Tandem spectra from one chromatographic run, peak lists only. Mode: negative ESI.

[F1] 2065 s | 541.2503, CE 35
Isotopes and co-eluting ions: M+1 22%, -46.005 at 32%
325.2642:48 361.3470:46 379.2678:146 495.3170:999 497.1398:108 523.2149:88

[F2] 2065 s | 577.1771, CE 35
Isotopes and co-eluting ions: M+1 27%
269.0630:165 383.1655:204 401.1204:407 445.2406:52 515.1679:112 517.2656:212 533.1725:119 541.2263:129 558.4112:105 559.2183:999

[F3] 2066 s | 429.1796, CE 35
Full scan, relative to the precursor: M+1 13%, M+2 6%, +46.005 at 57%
225.1446:165 257.1019:205 267.1315:245 339.1667:272 369.2043:161 383.0251:415 385.1245:222 398.4523:143 410.6509:302 411.2884:999

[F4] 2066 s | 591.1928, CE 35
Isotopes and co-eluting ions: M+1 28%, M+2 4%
179.0895:391 383.2057:112 391.1127:127 411.2158:999 475.1289:111 531.1580:318 545.0411:326 547.2153:478 555.2449:134 573.2083:615

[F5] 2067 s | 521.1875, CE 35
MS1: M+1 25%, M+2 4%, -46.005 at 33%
174.9640:127 331.0076:238 347.2925:231 361.2356:999 462.7654:137 463.3666:228 477.3409:327 479.2818:130 487.0877:202 505.3135:676

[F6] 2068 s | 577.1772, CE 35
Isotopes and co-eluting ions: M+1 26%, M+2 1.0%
269.1281:180 383.2383:279 401.1769:398 515.1705:113 517.3680:203 533.2040:74 541.2627:122 558.1685:46 559.2958:999

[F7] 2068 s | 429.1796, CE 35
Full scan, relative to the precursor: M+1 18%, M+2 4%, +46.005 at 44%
225.0931:285 266.1116:191 267.1347:257 273.2228:110 297.1410:146 339.1171:125 344.9060:177 385.1815:119 397.2724:111 411.2582:999

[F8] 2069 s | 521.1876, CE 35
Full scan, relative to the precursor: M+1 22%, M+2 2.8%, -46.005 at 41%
174.9831:101 331.2472:241 347.1630:297 361.2393:832 405.2770:127 433.3586:121 463.3163:213 477.1486:414 493.2455:175 505.0835:999

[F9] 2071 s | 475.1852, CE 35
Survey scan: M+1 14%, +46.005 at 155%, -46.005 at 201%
179.0188:207 293.3154:247 301.1390:229 312.9659:213 343.1700:966 430.3379:198 431.2304:512 433.2577:579 455.2638:364 457.2852:999

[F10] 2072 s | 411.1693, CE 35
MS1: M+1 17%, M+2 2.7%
143.0324:47 144.9585:42 171.0599:108 172.9938:107 183.0383:91 219.0292:45 393.2074:231 395.1549:999

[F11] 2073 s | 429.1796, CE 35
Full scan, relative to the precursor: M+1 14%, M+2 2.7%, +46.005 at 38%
130.9733:187 142.9716:92 148.8838:604 160.8094:76 178.9181:81 191.0640:243 251.1053:65 299.1110:899 412.1985:999 413.3086:114

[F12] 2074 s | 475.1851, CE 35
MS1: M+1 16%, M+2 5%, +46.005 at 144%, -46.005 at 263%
181.0394:181 251.2402:168 301.1899:356 313.0984:183 343.0976:999 415.2688:978 429.2429:474 431.0686:408 455.0870:483 457.3504:409

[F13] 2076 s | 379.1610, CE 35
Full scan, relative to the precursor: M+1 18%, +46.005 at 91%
161.1188:367 199.1054:40 217.2257:51 233.1367:46 247.1462:999 361.2512:67

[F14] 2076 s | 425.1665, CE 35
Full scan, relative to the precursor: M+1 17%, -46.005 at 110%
263.2292:451 265.7732:308 285.0120:626 291.7017:339 293.2355:999 335.2606:323 336.1542:237 379.3513:305 381.2556:906 406.3822:666

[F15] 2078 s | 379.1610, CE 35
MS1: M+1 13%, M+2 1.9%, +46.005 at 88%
112.9986:40 161.0020:347 247.1308:999 361.2103:98

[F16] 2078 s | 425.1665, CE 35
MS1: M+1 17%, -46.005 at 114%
160.9863:298 243.0990:158 263.2195:215 285.2766:160 293.1662:999 381.1504:211 383.1586:175 397.1648:160 406.2215:351 407.4040:174

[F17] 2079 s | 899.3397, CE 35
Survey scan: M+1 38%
345.2632:89 405.2198:999 448.9514:451

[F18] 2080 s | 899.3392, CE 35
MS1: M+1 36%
345.1245:74 405.1952:999 448.7938:275 481.1879:62

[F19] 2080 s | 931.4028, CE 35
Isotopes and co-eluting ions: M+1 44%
431.2075:320 892.0887:907 912.7419:999

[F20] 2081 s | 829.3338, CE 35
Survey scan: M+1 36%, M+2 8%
448.7648:401 505.1499:240 608.4651:346 630.0479:321 667.1096:999 710.2615:539 711.4293:254 785.0995:685 806.9626:264 811.2433:393

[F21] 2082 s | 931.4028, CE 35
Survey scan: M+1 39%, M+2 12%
549.3751:290 869.8676:999

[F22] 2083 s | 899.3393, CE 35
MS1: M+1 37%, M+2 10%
346.2476:142 405.2231:631 406.1766:999 448.9650:284 449.8917:199 575.1633:97 708.3746:89 748.6872:82 797.4631:179 814.0924:126

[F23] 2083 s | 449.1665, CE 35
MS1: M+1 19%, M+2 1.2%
228.2863:59 270.2319:92 287.0332:75 288.1150:164 330.1969:42 364.3054:44 386.0852:133 404.2342:440 406.1721:999 432.1420:147

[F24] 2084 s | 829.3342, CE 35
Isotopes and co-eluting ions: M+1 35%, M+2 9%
487.2709:377 523.3262:547 625.2010:408 637.4266:313 667.1070:999 750.2734:534 784.3909:328 794.3096:332 795.0984:332 811.2682:839

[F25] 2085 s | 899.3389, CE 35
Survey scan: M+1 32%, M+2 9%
344.1595:82 345.2776:223 345.9244:146 363.1279:61 405.1780:488 406.1894:999 429.2883:86 449.4725:486 450.2678:165 651.7288:67

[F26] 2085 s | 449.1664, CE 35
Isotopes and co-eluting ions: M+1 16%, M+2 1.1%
287.2540:143 288.2031:190 329.3633:53 330.1725:50 360.0331:105 379.2293:61 404.2251:398 405.2935:60 406.1826:999 432.2403:120

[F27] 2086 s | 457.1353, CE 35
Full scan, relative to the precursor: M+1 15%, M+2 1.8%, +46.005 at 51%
163.0212:999 205.1156:116 325.0292:45 439.1583:82

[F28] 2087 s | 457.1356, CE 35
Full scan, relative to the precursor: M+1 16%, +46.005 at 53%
162.9828:999 205.0374:103 439.1215:50

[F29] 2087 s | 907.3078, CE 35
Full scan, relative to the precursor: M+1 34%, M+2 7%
457.4234:322 495.0984:231 634.0595:370 745.1252:266 888.7740:999

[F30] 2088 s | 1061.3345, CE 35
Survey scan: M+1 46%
449.3681:278 754.1976:107 911.3282:451 972.5988:390 980.1229:284 1027.3110:161 1030.5635:500 1038.7799:999 1043.1013:218

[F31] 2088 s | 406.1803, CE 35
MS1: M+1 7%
161.0670:69 345.2730:369 346.1942:999 364.2365:135

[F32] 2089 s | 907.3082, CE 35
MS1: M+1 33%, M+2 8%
481.1280:501 661.4161:999

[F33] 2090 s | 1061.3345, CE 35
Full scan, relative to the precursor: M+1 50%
941.3282:645 1042.8367:999

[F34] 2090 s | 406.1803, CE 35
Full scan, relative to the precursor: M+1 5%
150.0662:65 161.0988:156 184.1873:49 221.9673:52 268.2115:57 345.2478:368 346.1852:999 364.1569:431 391.3635:46

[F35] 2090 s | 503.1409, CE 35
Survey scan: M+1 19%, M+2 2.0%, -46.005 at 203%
251.2619:75 341.1525:425 383.1721:191 413.2604:242 417.2333:130 457.1953:999 459.2716:115 473.2668:69 483.8454:85 485.0291:155

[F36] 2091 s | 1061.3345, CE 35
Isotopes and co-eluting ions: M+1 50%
405.7373:655 449.1136:485 550.1267:999 726.3699:424 736.0135:439 1044.2782:278

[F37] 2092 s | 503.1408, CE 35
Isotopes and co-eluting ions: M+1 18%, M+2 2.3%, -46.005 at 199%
251.2677:206 341.1466:543 383.0210:151 395.2029:132 397.0491:123 413.2708:300 417.1107:167 457.2297:999 458.7345:186 485.2678:572

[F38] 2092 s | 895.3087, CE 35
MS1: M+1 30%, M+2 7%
405.2538:131 445.2070:999 448.6663:82

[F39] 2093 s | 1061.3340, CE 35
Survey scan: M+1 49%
600.5696:492 778.4356:999 780.1401:863 976.2717:644 1044.4509:703

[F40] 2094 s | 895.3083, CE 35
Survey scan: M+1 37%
405.0410:162 445.2432:999 449.2881:41

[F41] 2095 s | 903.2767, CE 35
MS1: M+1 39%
445.2910:999 727.5356:78 885.1797:43

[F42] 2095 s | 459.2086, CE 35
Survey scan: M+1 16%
147.0499:72 163.0489:999 164.0852:458 165.1001:495 205.1101:134 206.9752:96 326.1500:102 327.2610:76 413.2838:247 415.2657:74

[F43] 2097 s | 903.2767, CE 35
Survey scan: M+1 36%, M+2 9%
445.1542:999 735.1855:70 741.3143:73 859.1319:81 867.1367:50

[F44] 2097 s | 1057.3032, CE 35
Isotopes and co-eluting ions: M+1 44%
881.5968:999 956.3977:839 1038.6930:719

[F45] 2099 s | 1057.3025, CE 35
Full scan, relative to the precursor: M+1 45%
444.9129:400 607.2932:619 915.3544:999 1038.7987:352

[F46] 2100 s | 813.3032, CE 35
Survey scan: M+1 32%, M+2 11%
425.0686:166 438.4564:127 445.2249:999 639.7815:107 651.4996:166 679.5284:129 690.1417:150 697.2068:116 777.0456:239 795.2133:327

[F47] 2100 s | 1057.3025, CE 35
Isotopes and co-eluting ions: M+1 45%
445.0377:624 446.4077:807 562.1370:641 885.8862:229 916.6381:330 996.4719:391 1013.8105:366 1028.7709:449 1039.3458:138 1040.5347:999

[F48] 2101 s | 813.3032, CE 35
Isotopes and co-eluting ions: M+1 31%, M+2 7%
316.3419:301 401.3694:289 445.1243:999 542.0843:231 553.9275:453 592.3020:356 638.3691:209 759.4688:210 794.4825:277 795.1454:513

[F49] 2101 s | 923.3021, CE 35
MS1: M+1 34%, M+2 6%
742.7394:999

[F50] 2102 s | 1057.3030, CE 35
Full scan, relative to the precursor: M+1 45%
445.0402:301 446.1196:999 449.9523:541 502.2467:271 512.1398:500 567.3301:302 612.3297:511 836.4091:339 882.3806:552 916.3472:662

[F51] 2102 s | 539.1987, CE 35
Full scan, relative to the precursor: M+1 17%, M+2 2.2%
215.1144:140 257.2223:49 287.1166:65 317.1757:202 341.1743:59 377.1485:999

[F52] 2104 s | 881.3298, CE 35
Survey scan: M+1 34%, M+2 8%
339.1591:61 445.1115:999 574.5258:60 623.6052:60 683.7021:48 752.0646:73 774.8264:80 792.9503:56 858.9901:199 863.2712:127

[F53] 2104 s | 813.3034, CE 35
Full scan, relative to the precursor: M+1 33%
314.3257:107 499.1638:102 528.3807:257 581.8581:157 651.9839:435 660.2427:186 663.3387:427 680.5374:312 699.3318:223 796.2477:999

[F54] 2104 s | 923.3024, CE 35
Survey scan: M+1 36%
906.1774:999

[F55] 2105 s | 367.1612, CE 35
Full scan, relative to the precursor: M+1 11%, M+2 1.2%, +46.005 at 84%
161.0715:104 235.0623:999

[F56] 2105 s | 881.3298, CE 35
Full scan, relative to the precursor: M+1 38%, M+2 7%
445.1968:999 467.1127:69 599.4925:58 659.6196:60 705.7827:196 735.2121:68 855.3046:66 857.6182:70 858.7476:57 863.0886:144

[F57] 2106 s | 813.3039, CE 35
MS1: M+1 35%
389.9291:436 528.3399:181 565.3407:189 651.4605:301 682.2477:319 734.6069:215 752.2725:395 778.7433:155 795.6752:163 796.3107:999

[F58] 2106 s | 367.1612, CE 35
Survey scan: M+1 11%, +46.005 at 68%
161.0356:115 235.1717:999

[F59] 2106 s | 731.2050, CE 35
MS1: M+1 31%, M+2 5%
333.2840:258 397.2310:430 400.4767:455 445.0690:314 504.6692:313 615.7453:311 639.6876:999 641.5486:282 686.0963:467 713.0285:952

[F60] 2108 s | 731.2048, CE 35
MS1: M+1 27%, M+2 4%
445.2054:89 457.2305:90 497.2037:111 498.9474:67 530.9789:756 541.0954:166 687.1727:276 709.9336:349 713.3136:999

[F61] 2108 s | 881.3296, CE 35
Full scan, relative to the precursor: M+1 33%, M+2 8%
414.1193:196 445.1999:799 446.3875:999 447.3734:242 539.3558:228 702.5275:166 705.9796:200 720.6518:282 775.5085:434 864.2191:180

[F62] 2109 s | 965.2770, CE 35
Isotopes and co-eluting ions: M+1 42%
661.0427:682 814.7591:999 948.0995:815

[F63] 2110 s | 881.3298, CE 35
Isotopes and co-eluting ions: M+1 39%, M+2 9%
327.1478:559 445.3489:857 446.4094:369 455.5276:324 496.2082:293 672.2747:348 689.2078:401 800.2034:347 838.4448:999 864.3731:469

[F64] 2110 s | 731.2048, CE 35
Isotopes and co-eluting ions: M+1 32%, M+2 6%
387.2762:281 445.2888:959 462.1962:230 555.2390:847 599.9185:440 602.3658:207 609.3194:711 640.5420:211 696.5374:236 714.1572:999

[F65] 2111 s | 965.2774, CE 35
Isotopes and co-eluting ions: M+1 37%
445.0836:861 664.3104:999

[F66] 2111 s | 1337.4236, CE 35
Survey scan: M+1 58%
870.8846:999 1319.4673:737

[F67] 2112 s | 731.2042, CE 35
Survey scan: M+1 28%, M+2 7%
397.1831:268 471.4384:617 501.3933:647 538.2797:638 558.3715:940 567.1574:409 639.4539:427 670.4644:590 688.2780:325 713.7678:999

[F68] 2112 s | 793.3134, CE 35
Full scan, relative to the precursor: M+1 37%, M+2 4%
468.4819:492 470.1639:343 522.9346:825 532.5004:999 631.5510:849 733.3361:801

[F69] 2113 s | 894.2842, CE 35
444.9615:499 446.3657:108 447.0962:999 448.0535:425 449.9493:84 525.9459:155 564.3243:295 672.3560:550 850.0871:120 876.3891:162

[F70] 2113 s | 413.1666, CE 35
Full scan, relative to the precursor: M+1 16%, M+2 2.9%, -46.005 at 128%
209.2155:129 241.1289:124 311.0138:147 340.1746:365 341.0551:135 367.1387:999 395.2383:203

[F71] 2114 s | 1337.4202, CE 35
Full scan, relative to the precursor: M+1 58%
870.6194:616 871.3461:131 887.4578:176 931.2325:653 1097.1553:96 1131.1899:651 1173.3444:116 1255.9810:454 1270.2697:215 1319.2897:999

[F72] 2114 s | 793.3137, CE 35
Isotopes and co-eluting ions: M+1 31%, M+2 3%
311.1367:395 407.2652:124 498.1537:133 507.0593:247 629.2433:124 643.3691:183 733.5515:240 735.1589:169 749.2724:280 775.0988:999

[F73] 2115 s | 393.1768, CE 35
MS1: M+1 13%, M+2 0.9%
178.9201:755 213.0503:999 215.1729:111 217.0942:161 277.1481:151 347.1899:201 357.1156:91 375.1476:461

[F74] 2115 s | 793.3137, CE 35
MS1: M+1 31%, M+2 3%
499.2424:175 554.6190:162 674.1268:125 678.2346:999 711.8857:203 750.4515:323

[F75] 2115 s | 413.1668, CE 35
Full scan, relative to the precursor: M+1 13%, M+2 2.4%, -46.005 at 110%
209.0810:47 321.2967:51 323.0566:196 325.0153:174 366.1199:84 367.2696:999 395.2270:123

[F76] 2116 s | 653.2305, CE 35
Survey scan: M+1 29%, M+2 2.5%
240.9196:53 283.1251:426 433.2709:48 490.8186:67 547.3558:49 567.1606:135 579.3493:49 591.2872:54 609.2418:999 635.2245:542

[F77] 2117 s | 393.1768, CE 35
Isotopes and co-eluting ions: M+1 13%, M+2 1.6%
112.9937:42 118.9363:44 143.0346:155 178.9848:999 213.2680:50 303.1686:65 313.0973:47 347.1019:974 375.2913:65

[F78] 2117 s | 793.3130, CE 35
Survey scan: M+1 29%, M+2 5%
370.9058:432 390.3339:495 436.3264:999 468.1317:501 508.3322:278 602.3714:345 665.5632:416 701.4800:312 708.2150:619 750.1417:571

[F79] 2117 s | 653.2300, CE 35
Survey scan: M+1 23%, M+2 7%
283.0804:234 605.0214:65 609.2499:999 635.2913:467

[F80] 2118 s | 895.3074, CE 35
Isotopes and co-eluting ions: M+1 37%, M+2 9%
445.1997:999 446.2353:873 448.9980:446 456.2813:364 529.8634:239 565.5088:229 810.3893:383 818.5348:573 852.1017:860 874.3197:403

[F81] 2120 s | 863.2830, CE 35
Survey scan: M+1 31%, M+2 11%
445.1741:999

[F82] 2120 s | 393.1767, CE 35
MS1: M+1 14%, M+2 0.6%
243.1710:108 278.1693:346 313.1172:612 321.0296:108 348.2767:999 375.1949:143

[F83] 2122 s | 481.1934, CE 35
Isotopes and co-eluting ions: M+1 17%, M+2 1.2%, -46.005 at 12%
156.9637:189 175.0431:317 305.1791:305 311.0181:207 319.1674:349 349.2837:281 391.1665:287 421.2845:525 435.2677:463 463.2290:999

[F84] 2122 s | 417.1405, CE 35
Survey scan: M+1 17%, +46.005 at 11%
142.9721:78 148.9896:158 220.9837:70 254.9911:59 293.0934:300 310.9347:999

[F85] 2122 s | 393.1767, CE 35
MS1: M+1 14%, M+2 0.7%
178.8970:73 205.1447:87 205.9391:107 265.0065:274 273.3394:90 274.3055:146 318.3381:80 327.1434:197 348.2988:306 376.2127:999

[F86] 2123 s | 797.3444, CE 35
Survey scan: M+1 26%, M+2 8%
284.9778:597 445.4587:521 446.1104:472 467.2656:999 468.9940:300 511.8467:466 512.8900:432 707.4662:635 750.9383:446 779.5043:918

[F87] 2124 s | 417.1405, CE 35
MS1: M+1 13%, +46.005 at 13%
149.0279:128 160.9334:68 220.9005:235 250.8536:56 293.0828:135 310.9907:999 357.2891:43

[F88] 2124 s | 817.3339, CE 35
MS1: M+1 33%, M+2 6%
269.2425:428 296.0254:582 505.1470:347 621.4691:297 639.3036:785 650.0558:419 655.1895:506 769.2464:600 773.1254:999 781.2755:361

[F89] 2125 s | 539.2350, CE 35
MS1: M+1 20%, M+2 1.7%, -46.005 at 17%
377.1903:68 493.2363:999

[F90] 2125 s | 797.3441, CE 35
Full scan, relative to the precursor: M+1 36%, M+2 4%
285.0265:281 467.3487:588 510.9966:293 517.1223:272 571.1580:280 587.1842:330 621.5639:578 679.0947:235 753.2674:999 779.5412:515

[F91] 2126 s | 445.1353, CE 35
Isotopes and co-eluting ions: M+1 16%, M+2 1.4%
157.0267:111 161.0673:284 174.9532:266 269.2027:481 327.3766:70 383.2261:194 385.1066:479 401.1260:50 409.1591:93 427.2875:999

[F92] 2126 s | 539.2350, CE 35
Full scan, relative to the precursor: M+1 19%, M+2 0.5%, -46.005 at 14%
377.2116:74 493.2512:999

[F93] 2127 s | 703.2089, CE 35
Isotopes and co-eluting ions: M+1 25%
285.1179:999 417.1168:42 685.2142:48

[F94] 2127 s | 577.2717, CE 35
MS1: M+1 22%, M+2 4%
531.2183:999

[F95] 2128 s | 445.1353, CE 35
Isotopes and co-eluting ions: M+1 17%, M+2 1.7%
156.8123:102 160.9940:230 175.0343:263 269.1833:463 327.1136:132 383.1774:180 385.2038:664 409.2681:96 427.1820:999

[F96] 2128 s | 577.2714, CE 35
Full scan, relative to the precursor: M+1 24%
531.2427:999

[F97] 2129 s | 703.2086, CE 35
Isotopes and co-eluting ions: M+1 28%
285.0617:999 417.2322:58 685.2726:57

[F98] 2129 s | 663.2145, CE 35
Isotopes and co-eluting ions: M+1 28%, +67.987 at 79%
218.9892:460 284.9922:767 339.1639:572 377.1990:578 381.1099:893 441.1021:537 453.3868:464 619.1740:999 644.6629:646 645.3694:654

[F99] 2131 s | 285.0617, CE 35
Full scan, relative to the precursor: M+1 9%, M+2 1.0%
109.0250:58 152.9959:999 153.9944:52 165.0052:51

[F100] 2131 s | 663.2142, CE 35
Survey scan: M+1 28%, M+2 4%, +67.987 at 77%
285.1519:645 339.1202:421 377.1956:494 381.1204:999 441.2051:335 483.1339:303 577.2994:432 619.3654:591 644.7962:665 645.4859:913

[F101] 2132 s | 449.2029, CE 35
403.2603:999 405.2597:166

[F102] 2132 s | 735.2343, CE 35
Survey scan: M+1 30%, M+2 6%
285.0831:677 405.2755:999 449.0860:338 548.2475:356 571.2355:331 572.3295:589 672.4474:323 689.2758:455 716.6432:459 717.4914:467

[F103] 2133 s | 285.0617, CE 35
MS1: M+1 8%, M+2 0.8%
109.0445:61 152.1800:274 152.9971:999 153.9769:52 164.8691:52

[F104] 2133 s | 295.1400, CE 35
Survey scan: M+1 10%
101.0214:528 105.0670:999 193.0942:145 251.2003:78 277.0891:62

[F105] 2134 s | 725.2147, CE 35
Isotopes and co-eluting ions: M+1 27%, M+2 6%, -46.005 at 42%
285.2513:294 517.0895:417 549.3452:536 650.1950:263 678.7989:999 679.5836:358 680.6472:522 681.5217:663 706.5323:300 707.1569:519

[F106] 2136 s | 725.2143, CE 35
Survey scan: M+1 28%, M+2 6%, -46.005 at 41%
285.1591:240 299.1907:234 417.1303:125 517.0197:360 549.2436:212 568.3072:85 617.4302:95 678.9662:999 680.1716:264 681.2219:524

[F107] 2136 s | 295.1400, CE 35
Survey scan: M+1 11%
100.9333:595 104.9226:999 193.1517:118 251.1726:90 277.1039:54

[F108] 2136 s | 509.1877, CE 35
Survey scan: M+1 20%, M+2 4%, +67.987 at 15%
215.1529:921 347.2128:64 389.0290:41 411.1176:68 419.1989:76 449.4243:80 463.2395:999 491.2745:62

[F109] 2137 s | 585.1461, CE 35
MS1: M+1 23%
285.1599:999 299.0983:51 423.1285:43 539.1574:52 541.3660:89

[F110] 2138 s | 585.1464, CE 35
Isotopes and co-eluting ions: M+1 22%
285.0648:999 299.1494:98 463.2552:43 538.1009:45 566.2668:43

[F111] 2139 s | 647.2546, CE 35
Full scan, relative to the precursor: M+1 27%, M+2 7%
299.1963:749 337.2802:191 351.1133:140 443.2070:999 444.1705:249 509.0821:133 575.2908:130 603.2470:151 611.2569:453 629.3240:285

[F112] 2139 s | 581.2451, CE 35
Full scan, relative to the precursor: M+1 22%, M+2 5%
405.2565:222 463.2086:130 477.3528:148 521.2444:311 534.7769:142 535.3949:250 537.3313:239 545.3307:446 562.4509:125 563.3472:999

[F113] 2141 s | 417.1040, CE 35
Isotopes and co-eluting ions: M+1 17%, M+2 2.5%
151.0121:220 151.9594:468 163.0140:194 176.9771:96 179.0351:144 219.0977:87 241.0506:999 267.1718:106 285.1897:428 399.2672:100

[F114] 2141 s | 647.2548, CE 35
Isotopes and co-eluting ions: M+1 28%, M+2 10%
285.1689:150 299.1970:363 337.0701:191 347.0143:160 443.1981:999 445.3660:170 509.1046:292 587.2570:183 611.2211:284 629.1751:462

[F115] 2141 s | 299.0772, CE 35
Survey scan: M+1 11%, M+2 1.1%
93.0006:61 137.0682:979 138.0724:999 285.0489:403

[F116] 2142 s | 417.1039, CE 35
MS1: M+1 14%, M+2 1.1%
151.0061:197 152.0547:495 163.0949:179 176.9763:71 179.0696:170 207.1121:65 241.0666:999 267.0883:110 285.1143:392 399.1103:92

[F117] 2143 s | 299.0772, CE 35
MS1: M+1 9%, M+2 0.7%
136.9988:752 138.0323:999 285.2062:151

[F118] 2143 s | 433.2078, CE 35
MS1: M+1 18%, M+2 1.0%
160.8918:265 178.9609:999 254.2591:290 274.1693:208 301.1812:357 312.9295:228 314.0770:374 353.1140:460 387.1464:336 415.3210:267

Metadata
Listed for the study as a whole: Petroselinum crispum, blank sample
Instrument: LTQ-FT (Thermo Fisher Scientific)
Sample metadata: cultivar: Paramount; treatment: greenhouse grown, 34S labeled; organism: Petroselinum crispum
Title: LC-MS analysis of parsley
